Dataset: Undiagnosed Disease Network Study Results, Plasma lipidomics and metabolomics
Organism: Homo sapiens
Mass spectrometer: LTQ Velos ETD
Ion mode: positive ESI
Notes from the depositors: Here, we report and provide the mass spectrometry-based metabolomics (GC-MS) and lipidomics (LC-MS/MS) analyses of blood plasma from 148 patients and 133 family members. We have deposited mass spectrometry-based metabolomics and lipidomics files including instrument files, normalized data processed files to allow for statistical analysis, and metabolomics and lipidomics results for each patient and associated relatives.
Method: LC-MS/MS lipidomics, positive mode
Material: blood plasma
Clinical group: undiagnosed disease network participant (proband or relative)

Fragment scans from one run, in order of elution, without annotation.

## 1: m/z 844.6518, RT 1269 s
184.013	144
659.629	154
661.578	66
784.860	92
785.513	999
786.544	448

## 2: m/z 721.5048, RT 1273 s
184.073	999
185.077	260
186.078	150

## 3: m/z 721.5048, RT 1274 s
184.043	999
185.031	382
186.112	140
479.407	46
480.452	47
597.597	70

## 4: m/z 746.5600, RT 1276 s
184.043	999
185.029	161
603.636	82
604.608	124
605.564	761
728.600	92

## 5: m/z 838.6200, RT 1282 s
184.036	999
185.017	165
186.062	53
778.566	142
779.575	134

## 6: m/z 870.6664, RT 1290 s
685.748	58
811.711	184
812.628	999

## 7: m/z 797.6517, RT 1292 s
183.979	999
184.983	96
657.454	65
675.528	46
738.483	63
755.469	466
779.617	77
780.583	156

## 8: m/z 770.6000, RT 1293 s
184.014	799
504.320	57
629.480	154
709.526	82
710.487	999
711.490	363

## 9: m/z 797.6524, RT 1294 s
184.023	999
737.529	64
738.530	48
779.662	148

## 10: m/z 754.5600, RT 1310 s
361.292	143
362.298	249
363.304	169
392.313	626
393.297	999
394.293	526
735.516	50
736.565	266

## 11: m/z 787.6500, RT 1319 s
184.007	999
185.063	254
186.055	51
769.702	139

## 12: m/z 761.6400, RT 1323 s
183.994	999
184.965	323
185.977	114
743.643	188

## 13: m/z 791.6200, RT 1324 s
184.006	999
185.002	270
185.992	165
762.088	57

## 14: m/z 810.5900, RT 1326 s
146.982	816
184.073	87
467.254	46
605.551	442
627.532	999
751.524	677
810.598	402

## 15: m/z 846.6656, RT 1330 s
661.506	422
787.432	450
788.606	999
816.286	98

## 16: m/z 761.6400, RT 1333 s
184.064	999
185.081	282
186.053	117
743.717	157

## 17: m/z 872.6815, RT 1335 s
184.030	63
309.216	69
807.569	41
812.754	51
813.564	113
814.578	999
833.565	83
842.349	222

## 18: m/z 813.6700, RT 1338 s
184.013	999
185.011	266
186.053	85
794.756	45
795.690	214

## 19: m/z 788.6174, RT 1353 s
184.059	999
185.049	90
664.597	169
665.626	121
745.513	53
746.501	43

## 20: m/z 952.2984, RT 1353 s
237.042	225
607.092	41
681.112	93
902.580	199
903.247	999

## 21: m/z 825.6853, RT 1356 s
184.047	999
184.969	51
765.612	110
766.580	160
807.674	160

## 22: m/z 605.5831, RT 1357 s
299.172	870
345.304	44
346.241	787
569.536	67
570.493	948
587.754	83
588.490	999

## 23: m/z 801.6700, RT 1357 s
184.034	999
185.005	237
186.056	66
782.666	101
783.659	176

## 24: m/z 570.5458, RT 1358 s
121.019	58
123.113	45
135.018	110
137.034	64
149.026	64
151.057	42
207.207	53
225.130	471
254.224	278
271.298	105
272.242	999
299.173	443
328.267	182
496.520	84

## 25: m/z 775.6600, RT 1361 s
183.985	999
184.979	299
185.990	107
756.676	52
757.580	185

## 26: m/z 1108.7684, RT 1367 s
604.573	659
622.555	79
766.681	100
796.554	85
928.658	189
946.152	68
946.772	115
1090.635	999

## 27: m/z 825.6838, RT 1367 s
183.932	999
184.935	126
685.460	59
766.484	72
767.525	116
783.507	263
808.564	241

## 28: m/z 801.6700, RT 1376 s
184.011	999
185.044	176
186.106	52
782.579	101
783.610	176

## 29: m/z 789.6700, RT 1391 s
184.045	999
185.020	191
770.640	156
771.671	85

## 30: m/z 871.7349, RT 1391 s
104.107	71
158.853	47
184.073	999
185.076	128
250.124	65
256.996	48
259.132	42
268.130	221
369.341	43
462.173	55
507.410	48
688.531	102
710.667	42
774.714	50
847.553	44
